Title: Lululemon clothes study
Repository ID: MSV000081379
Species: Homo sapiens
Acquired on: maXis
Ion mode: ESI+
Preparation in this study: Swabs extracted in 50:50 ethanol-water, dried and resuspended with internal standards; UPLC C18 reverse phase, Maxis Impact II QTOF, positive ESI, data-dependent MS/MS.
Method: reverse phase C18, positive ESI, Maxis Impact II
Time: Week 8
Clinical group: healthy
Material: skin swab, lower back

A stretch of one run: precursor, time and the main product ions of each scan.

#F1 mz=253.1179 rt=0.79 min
253.117 (100), 97.069 (33), 199.071 (24), 159.046 (24), 139.051 (22), 121.043 (21), 234.008 (20), 235.140 (20), 122.040 (20), 173.049 (19)

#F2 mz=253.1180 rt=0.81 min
253.115 (100), 139.051 (20), 97.053 (17), 178.086 (17), 76.039 (16), 121.046 (16), 229.937 (15), 165.072 (14), 236.136 (14), 206.958 (14)

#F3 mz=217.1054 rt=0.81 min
217.103 (100), 100.039 (21), 120.083 (15), 140.987 (13), 185.084 (13), 171.035 (13), 147.028 (12), 97.026 (11), 105.033 (11), 183.112 (11)

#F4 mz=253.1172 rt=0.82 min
253.116 (100), 235.109 (16), 153.056 (13), 183.115 (13), 97.067 (11), 115.075 (11), 119.051 (10), 139.048 (10), 169.012 (10), 202.093 (10)

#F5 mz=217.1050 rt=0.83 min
217.104 (100), 130.052 (11), 159.096 (11), 178.041 (11), 188.052 (11), 198.037 (10), 199.064 (10), 201.118 (10), 184.035 (10), 155.073 (9)

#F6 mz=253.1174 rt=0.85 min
253.117 (100), 235.105 (25), 139.050 (17), 215.113 (16), 121.042 (15), 126.007 (15), 153.049 (14), 140.042 (13), 191.038 (13), 217.985 (13)

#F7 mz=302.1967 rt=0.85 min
302.195 (100), 102.093 (33), 145.096 (20), 225.120 (20), 103.095 (20), 83.950 (18), 160.130 (16), 163.077 (16), 203.137 (16), 116.099 (15)

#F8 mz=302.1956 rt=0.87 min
302.198 (100), 157.084 (39), 205.126 (33), 102.091 (30), 113.061 (30), 251.064 (28), 237.169 (26), 197.080 (25), 208.094 (25), 222.151 (25)

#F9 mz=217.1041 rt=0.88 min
217.105 (100), 198.046 (13), 96.052 (10), 181.086 (10), 79.055 (9), 120.082 (9), 193.031 (9), 187.092 (9), 201.079 (9), 204.046 (9)

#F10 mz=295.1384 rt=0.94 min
295.134 (100), 279.136 (64), 234.122 (33), 279.104 (29), 278.133 (27), 139.092 (24), 121.043 (22), 153.076 (22), 157.097 (22), 197.122 (22)

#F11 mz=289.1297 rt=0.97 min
289.132 (100), 230.078 (23), 212.076 (21), 157.082 (20), 167.015 (20), 237.050 (17), 271.122 (17), 189.117 (16), 218.162 (16), 113.059 (16)

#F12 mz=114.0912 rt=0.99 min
114.093 (100), 103.029 (21)

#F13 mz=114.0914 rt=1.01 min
114.092 (100)

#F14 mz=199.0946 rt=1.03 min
199.092 (100), 116.071 (25), 181.083 (24), 135.082 (21), 175.027 (21), 181.038 (19), 111.086 (19), 99.047 (18), 165.090 (17), 177.049 (17)

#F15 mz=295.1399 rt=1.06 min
295.138 (100), 121.041 (47), 97.065 (41), 279.135 (35), 277.137 (31), 129.099 (30), 276.137 (27), 121.023 (27), 271.103 (26), 144.992 (25)

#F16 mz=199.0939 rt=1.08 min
199.094 (100), 175.046 (23), 181.089 (22), 153.961 (22), 110.079 (20), 141.084 (20), 180.042 (19), 182.994 (16)

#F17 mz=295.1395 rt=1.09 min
121.040 (100), 279.125 (98), 293.129 (74), 97.066 (66), 156.009 (66), 229.120 (66), 250.092 (66), 233.077 (64), 157.105 (62), 255.131 (62)

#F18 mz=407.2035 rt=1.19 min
205.098 (100), 188.070 (67), 203.116 (25), 207.114 (14), 189.072 (13), 206.102 (10), 225.098 (10), 302.079 (7), 184.097 (7), 225.120 (7)

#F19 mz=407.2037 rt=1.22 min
205.098 (100), 188.069 (70), 203.114 (38), 189.073 (29), 206.098 (23), 114.102 (13), 146.059 (12), 187.107 (11), 170.055 (10), 159.093 (9)

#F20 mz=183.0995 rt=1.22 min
183.099 (100), 159.972 (39), 141.956 (28), 97.968 (26), 102.097 (24), 140.064 (19), 93.069 (17), 101.023 (16), 160.975 (16), 139.071 (15)

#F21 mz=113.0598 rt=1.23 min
95.049 (100), 91.021 (83)

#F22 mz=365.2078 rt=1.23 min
205.097 (100), 188.070 (68), 206.100 (28), 349.139 (19), 183.136 (17), 189.074 (16), 348.170 (15), 144.080 (14), 272.091 (14), 159.098 (14)

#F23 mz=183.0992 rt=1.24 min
183.099 (100), 97.972 (9), 121.034 (9), 167.123 (8), 141.958 (7), 137.059 (7), 125.059 (7), 121.051 (6), 159.971 (6), 177.980 (6)

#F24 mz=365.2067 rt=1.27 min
188.070 (100), 205.097 (98), 206.098 (15), 146.060 (10), 160.095 (8), 125.097 (8), 318.100 (7), 168.079 (7), 207.101 (7), 227.075 (7)

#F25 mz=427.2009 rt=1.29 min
225.098 (100), 226.100 (22), 205.093 (18), 188.065 (13), 225.052 (13), 114.095 (12), 255.090 (10), 267.151 (10), 245.978 (9), 244.135 (9)

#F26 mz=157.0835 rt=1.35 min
157.080 (100), 111.080 (34), 141.094 (32), 138.992 (28), 111.044 (27), 139.077 (27), 95.086 (26), 101.059 (24), 121.069 (21), 139.111 (20)

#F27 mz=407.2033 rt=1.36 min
205.096 (100), 188.071 (76), 203.115 (30), 189.073 (26), 263.083 (22), 245.067 (17), 129.088 (15), 181.070 (14), 206.100 (10), 345.205 (9)

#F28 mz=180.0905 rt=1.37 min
171.085 (100), 125.068 (76), 162.077 (67), 125.097 (63), 171.116 (54), 173.049 (54), 97.990 (48), 137.020 (30)

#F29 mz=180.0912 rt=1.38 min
125.095 (100), 132.968 (100), 171.087 (97), 135.087 (83), 157.971 (83), 180.088 (81), 155.103 (75), 162.079 (67), 160.983 (64), 164.042 (64)

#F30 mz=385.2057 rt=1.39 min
225.098 (100), 183.098 (66), 152.109 (16), 294.167 (15), 120.079 (14), 137.085 (14), 185.088 (14), 184.102 (14), 226.098 (14), 339.174 (14)

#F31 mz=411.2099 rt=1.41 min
183.099 (100), 184.105 (16), 330.932 (13), 368.162 (13), 213.114 (12), 181.070 (12), 223.096 (11), 251.010 (11), 183.042 (10), 297.146 (10)

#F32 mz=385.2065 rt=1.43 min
225.097 (100), 183.101 (63), 184.104 (21), 385.205 (19), 226.102 (17), 227.102 (15), 120.083 (14), 185.104 (14), 229.119 (13), 284.154 (13)

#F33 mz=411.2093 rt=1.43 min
183.099 (100), 184.102 (23), 251.100 (19), 251.162 (18), 185.082 (16), 203.123 (14), 329.145 (13), 270.020 (13), 225.100 (13), 245.082 (12)

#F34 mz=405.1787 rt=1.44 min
245.069 (100), 263.082 (63), 181.058 (44), 188.073 (41), 199.061 (35), 203.114 (32), 229.119 (28), 293.119 (28), 217.078 (27), 180.096 (27)

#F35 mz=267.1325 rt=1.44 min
249.088 (100), 267.130 (63), 249.133 (30), 251.103 (25), 143.110 (21), 177.089 (21), 216.125 (21), 229.139 (19), 139.048 (18), 259.281 (18)

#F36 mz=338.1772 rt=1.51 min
225.094 (100), 319.130 (77), 183.103 (75), 206.094 (54), 181.081 (53), 285.047 (45), 136.072 (41), 229.095 (38), 139.046 (37), 322.184 (37)

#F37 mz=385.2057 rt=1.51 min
225.098 (100), 183.097 (36), 208.960 (14), 118.086 (13), 200.030 (13), 223.099 (13), 379.987 (13), 184.076 (12), 184.100 (12), 226.101 (12)

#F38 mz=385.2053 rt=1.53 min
225.098 (100), 183.098 (84), 181.085 (41), 383.100 (33), 225.004 (29), 226.096 (25), 292.135 (23), 345.212 (18), 254.125 (18), 252.141 (17)

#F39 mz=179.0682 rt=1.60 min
179.071 (100), 170.078 (83), 159.967 (74), 155.036 (68), 163.077 (53), 124.052 (43), 144.993 (25)

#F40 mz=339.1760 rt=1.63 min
181.082 (100), 183.100 (79), 321.097 (25), 225.063 (23), 107.088 (22), 323.045 (22), 331.055 (20), 128.070 (20), 281.167 (20), 182.066 (19)

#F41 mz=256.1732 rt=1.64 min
239.148 (100), 240.157 (48), 149.137 (32), 209.112 (32), 163.074 (29), 133.087 (28), 156.074 (27), 213.131 (27), 196.132 (26), 120.083 (24)

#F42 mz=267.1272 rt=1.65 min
157.090 (100), 231.029 (100), 216.122 (94), 219.042 (94), 265.071 (80), 121.102 (74), 179.066 (74), 231.138 (74), 239.006 (74), 248.994 (71)

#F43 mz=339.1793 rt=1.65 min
181.082 (100), 183.099 (90), 337.104 (60), 86.084 (27), 121.042 (27), 150.091 (25), 137.061 (25), 332.034 (25), 239.096 (24), 175.143 (23)

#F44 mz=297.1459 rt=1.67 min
297.145 (100), 237.124 (30), 279.135 (25), 272.044 (22), 185.090 (20), 266.181 (18), 280.086 (18), 295.168 (18), 118.092 (17), 121.038 (17)

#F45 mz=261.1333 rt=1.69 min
215.057 (100), 83.053 (86), 132.099 (84), 215.034 (81), 95.047 (79), 191.046 (77), 175.117 (72), 245.076 (72), 220.083 (67), 242.169 (67)

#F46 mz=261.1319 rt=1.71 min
261.133 (100), 245.104 (15), 133.067 (13), 185.041 (13), 143.117 (13), 237.092 (13), 197.044 (12), 111.054 (12), 95.059 (12), 150.057 (12)

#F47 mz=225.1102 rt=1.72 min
225.110 (100), 189.078 (33), 165.054 (32), 149.099 (30), 86.099 (28), 99.045 (28), 165.131 (28), 167.066 (28), 114.093 (27), 145.101 (27)

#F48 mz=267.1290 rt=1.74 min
267.130 (100), 191.118 (19), 204.132 (18), 224.120 (14), 223.036 (13), 154.124 (12), 233.132 (12), 240.122 (11), 261.066 (10), 181.070 (10)

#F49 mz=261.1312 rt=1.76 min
261.130 (100), 188.073 (9), 217.136 (8), 201.110 (7), 225.149 (7), 199.793 (7), 214.145 (7), 143.106 (7), 144.102 (6), 235.094 (6)

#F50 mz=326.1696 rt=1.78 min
326.170 (100), 194.091 (43), 282.188 (23), 320.923 (22), 156.073 (21), 173.081 (20), 248.172 (19), 211.133 (15), 213.123 (15), 265.144 (14)

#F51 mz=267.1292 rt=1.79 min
267.131 (100), 205.083 (17), 219.057 (15), 191.102 (14), 192.050 (14), 145.096 (13), 216.149 (13), 163.082 (13), 209.144 (13), 99.043 (12)

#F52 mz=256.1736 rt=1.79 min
239.151 (100), 133.085 (29), 193.089 (21), 250.162 (20), 239.100 (19), 213.935 (19), 219.119 (17), 139.104 (17), 155.115 (16), 212.171 (16)

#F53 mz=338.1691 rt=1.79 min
320.171 (100), 274.967 (78), 279.137 (72), 121.039 (70), 221.090 (65), 169.103 (63), 225.108 (63), 272.181 (63), 141.056 (61), 283.181 (59)

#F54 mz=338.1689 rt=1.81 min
181.081 (100), 139.040 (93), 291.077 (87), 189.066 (81), 183.098 (78), 156.076 (67), 175.078 (63), 320.135 (61), 121.043 (59), 265.157 (59)

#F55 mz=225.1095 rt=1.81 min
225.110 (100), 187.057 (20), 85.065 (19), 208.149 (19), 184.105 (19), 219.136 (19), 215.084 (18), 183.112 (18), 191.143 (16), 207.064 (16)

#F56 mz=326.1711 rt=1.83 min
326.170 (100), 95.059 (20), 263.142 (16), 114.091 (16), 229.975 (16), 281.134 (14), 125.117 (14), 82.053 (13), 316.182 (13), 159.076 (13)

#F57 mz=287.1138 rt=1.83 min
287.116 (100), 159.104 (23), 224.079 (21), 155.108 (20), 139.072 (19), 245.055 (19), 116.070 (18), 269.154 (18), 224.138 (17), 257.140 (17)

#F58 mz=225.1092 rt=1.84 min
225.110 (100), 99.014 (18), 166.125 (17), 85.067 (16), 114.067 (16), 196.087 (16), 165.090 (15), 182.981 (15), 121.045 (15), 172.066 (15)

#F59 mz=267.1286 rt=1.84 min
267.130 (100), 202.060 (18), 191.083 (16), 197.050 (15), 91.054 (14), 136.075 (14), 238.084 (14), 168.995 (12), 208.095 (12), 224.130 (12)

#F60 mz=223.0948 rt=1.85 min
223.094 (100), 99.010 (15), 174.075 (13), 104.058 (10), 109.072 (9), 207.059 (9), 195.137 (8), 158.083 (8), 188.039 (8), 206.083 (8)
